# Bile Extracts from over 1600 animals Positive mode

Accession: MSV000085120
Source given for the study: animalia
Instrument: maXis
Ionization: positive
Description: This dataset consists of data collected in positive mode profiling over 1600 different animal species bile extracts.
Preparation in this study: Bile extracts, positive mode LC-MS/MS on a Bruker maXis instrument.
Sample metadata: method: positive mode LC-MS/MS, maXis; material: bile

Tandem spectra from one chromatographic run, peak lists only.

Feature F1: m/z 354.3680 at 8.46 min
95.089/33
102.097/27
140.945/25
147.078/30
158.166/29
184.074/39
264.260/43
284.295/492
285.276/39
285.298/47
312.331/28
354.373/999

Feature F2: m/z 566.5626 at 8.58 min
95.094/20
131.088/16
160.118/18
185.060/16
201.075/16
209.161/16
240.268/19
264.251/24
265.172/18
282.280/27
284.290/16
312.319/21
335.291/17
504.406/23
520.506/17
548.411/16
550.491/18
563.460/24
564.428/23
564.547/29
564.587/34
566.565/999

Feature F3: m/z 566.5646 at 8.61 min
107.088/19
160.115/17
239.981/18
241.145/17
252.274/25
264.263/37
265.169/26
267.125/19
268.298/20
282.140/18
282.279/25
284.124/18
284.299/37
311.280/21
312.310/23
370.361/17
426.310/17
504.575/20
531.440/20
535.398/17
546.568/18
563.270/17
564.436/30
564.501/38
564.559/43
566.563/999

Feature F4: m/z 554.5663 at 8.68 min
123.120/16
130.070/18
147.104/17
165.167/16
217.192/17
239.221/15
264.268/18
299.064/19
305.224/18
357.165/17
441.280/16
469.339/16
551.345/16
551.519/20
552.476/24
552.540/107
554.564/999

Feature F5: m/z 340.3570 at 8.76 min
95.089/42
100.082/49
102.095/129
122.107/42
134.997/42
135.119/63
160.876/64
303.303/55
338.337/98
340.354/999

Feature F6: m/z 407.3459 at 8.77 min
125.002/53
184.075/999
185.079/41
186.075/27
264.268/606
265.271/130
405.322/23

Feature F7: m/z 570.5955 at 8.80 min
135.119/31
250.234/32
280.264/51
282.303/28
316.280/28
500.513/133
505.274/46
554.480/36
567.581/91
568.518/85
568.581/361
570.594/999

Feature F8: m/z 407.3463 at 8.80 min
125.006/22
184.074/999
185.078/108
264.268/477
265.265/88
360.334/22

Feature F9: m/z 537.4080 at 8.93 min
130.090/67
144.090/70
145.103/58
175.041/65
184.869/60
207.025/60
239.207/66
264.269/171
284.323/96
427.802/66
449.184/64
534.404/67
535.422/153
537.414/999

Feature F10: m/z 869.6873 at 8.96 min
109.105/62
179.147/48
199.148/46
215.185/55
253.196/68
270.202/68
271.204/215
273.204/44
281.229/109
299.228/52
313.258/51
379.281/158
381.259/89
381.318/618
382.323/154
383.318/92
399.233/84
399.321/999
400.317/186
401.315/44
417.343/85
780.638/71
797.644/118
809.576/45
809.617/44
815.658/48
816.666/81
833.651/45

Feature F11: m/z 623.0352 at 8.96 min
125.994/89
269.943/105
289.933/60
289.952/92
311.948/68
331.956/150
333.951/95
351.909/62
351.964/147
371.971/117
373.948/86
393.968/185
395.968/103
413.976/175
415.971/270
455.989/468
475.994/273
477.988/461
478.984/66
540.004/684
541.003/180
558.022/487
602.006/59
620.457/75
620.505/68
620.612/62
621.480/68
623.030/999

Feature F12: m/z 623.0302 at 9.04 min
287.950/82
289.940/127
291.936/103
311.294/116
331.956/185
333.927/85
333.957/76
340.354/119
351.963/94
393.964/405
413.975/151
415.973/203
455.990/229
457.939/76
457.974/86
476.007/207
477.983/417
478.964/81
479.011/86
540.004/999
541.002/127
542.019/78
557.881/73
557.924/82
558.009/359
619.454/88
620.614/92
623.029/776

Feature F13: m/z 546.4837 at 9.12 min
128.955/75
235.183/50
264.271/452
270.249/96
271.234/52
282.273/87
298.351/53
326.205/52
543.281/69
543.476/89
544.449/64
544.489/64
544.551/67
546.481/999

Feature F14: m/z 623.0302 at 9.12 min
204.977/114
248.911/107
269.939/192
285.948/125
289.941/135
291.944/147
292.005/114
309.948/121
331.955/357
351.955/145
353.963/232
354.953/103
391.978/101
393.974/308
413.986/362
415.969/241
455.991/176
457.969/97
475.989/257
477.977/383
479.000/93
540.005/980
558.012/476
619.495/187
620.483/194
621.469/239
621.512/267
623.028/999

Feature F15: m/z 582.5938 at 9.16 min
111.114/53
135.119/68
149.110/52
162.119/53
164.924/58
264.265/166
265.271/58
282.283/68
298.281/53
411.298/53
514.543/59
580.507/63
580.596/130
582.595/999

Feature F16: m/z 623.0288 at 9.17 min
245.931/76
287.950/65
289.943/98
290.011/74
290.928/77
291.926/83
329.961/70
331.954/209
351.967/106
353.959/179
371.964/85
373.968/83
393.970/308
395.971/113
413.975/141
414.972/81
415.956/119
455.987/244
457.989/106
475.996/313
477.991/497
520.006/70
540.008/999
541.016/176
558.014/295
620.482/118
620.580/68
623.027/948

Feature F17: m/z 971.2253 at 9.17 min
164.966/92
225.045/138
226.038/98
239.096/170
241.092/104
273.216/73
281.033/74
299.064/169
300.070/144
301.059/112
355.057/97
355.090/130
356.081/80
357.058/74
359.040/93
361.016/84
377.081/85
381.312/76
430.089/95
431.093/211
432.093/89
435.061/74
652.538/86
652.621/111
777.590/103
891.679/86
969.598/80
971.228/999

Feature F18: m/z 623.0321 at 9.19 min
289.943/182
290.924/108
311.953/99
331.951/152
351.962/100
352.941/110
371.970/120
373.956/110
393.953/229
393.969/209
395.957/104
413.965/232
415.967/213
455.987/301
457.963/121
475.991/299
477.891/90
477.981/536
478.990/183
539.852/100
540.003/999
540.998/172
557.984/368
558.025/496
619.468/93
620.536/178
621.490/91
623.034/947

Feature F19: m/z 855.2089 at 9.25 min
184.082/27
195.068/32
282.056/26
285.007/27
299.062/70
300.086/27
301.058/30
345.981/27
355.061/67
356.072/79
356.132/27
357.066/27
359.021/40
361.037/39
372.119/31
381.310/34
384.180/29
398.327/27
399.323/34
429.081/26
613.471/30
852.678/30
853.679/30
855.202/999

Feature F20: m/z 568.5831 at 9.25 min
102.092/16
158.965/16
183.071/23
205.162/15
252.248/16
264.275/18
500.518/36
565.396/77
565.440/146
566.347/29
566.447/87
566.567/68
568.578/999

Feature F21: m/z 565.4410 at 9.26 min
255.234/53
264.269/153
284.283/74
301.217/45
499.369/42
503.439/46
562.449/51
562.485/73
563.446/257
565.440/999

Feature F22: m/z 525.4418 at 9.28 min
135.118/40
250.249/68
252.248/40
457.316/57
522.558/61
522.612/153
523.387/70
523.431/104
523.608/65
525.445/999

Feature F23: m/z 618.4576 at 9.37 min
245.939/87
289.937/91
331.954/74
351.896/80
393.976/134
415.979/103
455.965/98
456.006/150
475.963/88
476.001/140
477.988/247
493.996/68
519.427/77
540.005/489
558.027/161
560.391/69
560.503/999
561.380/73
561.505/474
562.481/85
562.513/97
585.590/94
600.581/84
615.468/120
615.527/90
615.630/74
616.483/244
616.641/101

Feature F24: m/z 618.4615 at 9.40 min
123.997/129
153.050/138
200.170/139
209.122/192
219.170/152
264.265/233
309.940/138
376.345/163
391.898/138
391.970/138
394.321/134
405.356/130
413.975/170
415.966/275
455.980/320
475.990/224
477.890/143
477.984/302
539.891/143
540.002/834
558.024/304
560.494/999
561.502/395
615.469/243
615.587/219
616.518/228
616.606/181
618.466/139

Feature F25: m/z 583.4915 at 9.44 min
125.140/13
261.251/13
264.240/20
264.268/20
580.550/12
580.665/22
581.453/17
581.496/15
581.540/17
581.588/13
583.488/999

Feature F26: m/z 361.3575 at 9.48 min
96.053/46
123.095/310
149.097/47
158.969/64
169.005/49
279.096/48
346.339/60
361.354/999

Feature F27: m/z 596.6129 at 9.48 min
135.006/50
135.126/51
158.970/49
264.265/90
343.263/69
593.486/88
594.555/55
594.598/66
596.613/999

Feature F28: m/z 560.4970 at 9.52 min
252.273/56
264.267/159
282.274/31
557.500/43
557.586/47
558.467/40
558.546/41
558.584/28
560.494/999

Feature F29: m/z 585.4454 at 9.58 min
158.948/63
264.267/337
303.212/52
403.291/51
459.377/62
511.364/53
512.360/62
529.348/75
529.381/94
582.487/84
582.583/255
583.428/145
583.466/279
583.504/275
583.590/84
585.453/999

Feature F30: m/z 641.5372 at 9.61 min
216.918/21
240.064/24
384.331/21
560.493/17
574.511/453
575.343/26
575.514/171
576.521/37
627.088/22
638.490/33
638.650/20
639.301/19
639.492/26
639.574/29
641.532/999

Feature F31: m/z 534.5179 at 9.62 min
162.047/70
183.085/39
184.892/40
199.092/50
250.245/50
252.268/139
264.271/999
265.254/102
278.285/85
282.276/177
291.251/41
325.212/39
426.755/44
531.371/74
531.402/81

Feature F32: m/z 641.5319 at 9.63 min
193.049/17
238.882/13
265.252/15
352.143/12
461.320/15
560.498/13
574.518/164
575.515/65
576.473/13
576.525/21
638.477/22
638.548/12
638.633/23
639.556/15
641.531/999

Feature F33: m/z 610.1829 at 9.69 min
149.042/120
167.059/429
168.062/84
221.086/121
225.046/114
239.095/939
240.099/235
267.000/85
281.049/111
285.009/594
286.000/81
287.006/100
299.020/97
299.060/660
300.047/129
301.056/108
303.019/240
304.008/88
344.974/171
355.067/999
356.069/450
357.019/84
357.070/88
359.009/91
373.074/160
415.030/88
418.999/154
419.999/95

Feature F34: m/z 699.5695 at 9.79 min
372.052/22
560.500/62
561.469/20
561.508/33
562.365/26
562.514/51
563.469/25
632.560/19
635.344/22
643.397/20
696.705/21
699.565/999

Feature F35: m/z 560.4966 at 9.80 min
252.869/469
254.999/496
264.261/999
299.124/516
335.213/496
498.480/469
558.491/679
558.571/489

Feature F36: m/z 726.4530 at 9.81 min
685.431/999
686.435/459
687.438/118
726.457/21

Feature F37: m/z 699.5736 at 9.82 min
211.155/9
218.921/9
226.960/16
227.008/10
560.501/46
563.442/9
616.516/10
629.321/9
670.542/9
696.648/14
697.523/12
697.596/12
699.573/999

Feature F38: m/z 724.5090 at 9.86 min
495.264/22
588.394/20
588.533/800
589.444/39
589.538/236
590.535/65
685.240/22
685.437/999
686.441/303
687.450/54

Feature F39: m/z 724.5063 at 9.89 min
588.530/999
589.394/28
589.536/435
590.472/21
590.539/101
685.230/29
685.434/744
686.446/239
721.591/42

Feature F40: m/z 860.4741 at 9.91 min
158.966/510
198.132/74
226.952/999
227.955/143
228.957/58
294.930/74
499.339/46
588.531/340
589.505/68
656.242/50

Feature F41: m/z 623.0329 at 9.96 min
158.970/160
216.925/135
226.963/196
265.279/122
351.956/171
413.965/130
478.939/128
539.954/167
540.009/346
556.442/137
574.604/131
619.431/223
620.550/131
621.411/155
621.508/315
623.036/999

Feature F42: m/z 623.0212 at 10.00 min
254.139/263
264.278/273
455.247/242
519.408/232
540.012/999
553.453/356
619.528/377
620.542/328
621.406/252
621.504/311

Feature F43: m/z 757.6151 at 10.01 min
184.080/27
207.107/20
240.969/14
333.189/14
347.217/15
449.362/13
551.469/14
588.516/28
589.528/20
685.519/13
754.549/18
754.706/16
755.466/24
755.602/23
755.655/25
757.614/999

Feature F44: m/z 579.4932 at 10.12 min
218.993/35
264.268/278
265.286/52
268.262/40
268.313/39
278.259/42
513.397/54
562.533/36
577.468/38
579.489/999

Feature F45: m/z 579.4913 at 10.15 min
105.071/44
111.076/50
250.117/44
258.976/70
264.264/285
265.268/54
278.286/45
296.284/45
336.332/79
562.569/50
577.481/47
579.492/999

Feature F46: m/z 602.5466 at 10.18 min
135.003/43
359.211/45
468.081/35
534.319/37
600.541/69
602.540/999

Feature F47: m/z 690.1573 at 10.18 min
153.061/86
158.965/74
225.033/79
225.051/80
227.031/140
228.027/106
239.084/107
240.102/142
241.095/209
242.097/112
268.807/75
301.047/126
303.056/86
349.270/67
357.045/84
357.068/68
359.043/86
360.033/173
361.028/140
362.012/127
431.096/125
656.642/114
686.448/148
686.552/69
687.418/108
687.615/66
688.585/131
690.155/999

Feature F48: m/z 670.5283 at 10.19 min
121.065/54
158.961/52
225.053/82
239.087/58
602.547/999
603.450/85
603.550/617
604.550/181
605.518/52
605.555/81
667.467/53
667.615/78
668.520/125
668.589/52

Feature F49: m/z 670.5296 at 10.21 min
123.081/50
225.024/43
602.404/69
602.544/999
603.422/45
603.538/357
604.543/122
667.436/41
668.713/52

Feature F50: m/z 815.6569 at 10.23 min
125.002/19
158.963/29
184.074/815
185.075/46
265.250/24
272.037/19
361.257/19
391.357/19
578.039/23
812.755/25
813.671/32
813.742/20
815.661/999

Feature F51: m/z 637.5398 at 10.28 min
158.964/100
175.037/59
210.992/61
226.962/71
227.960/55
251.266/64
264.276/91
311.295/58
336.303/54
637.534/999
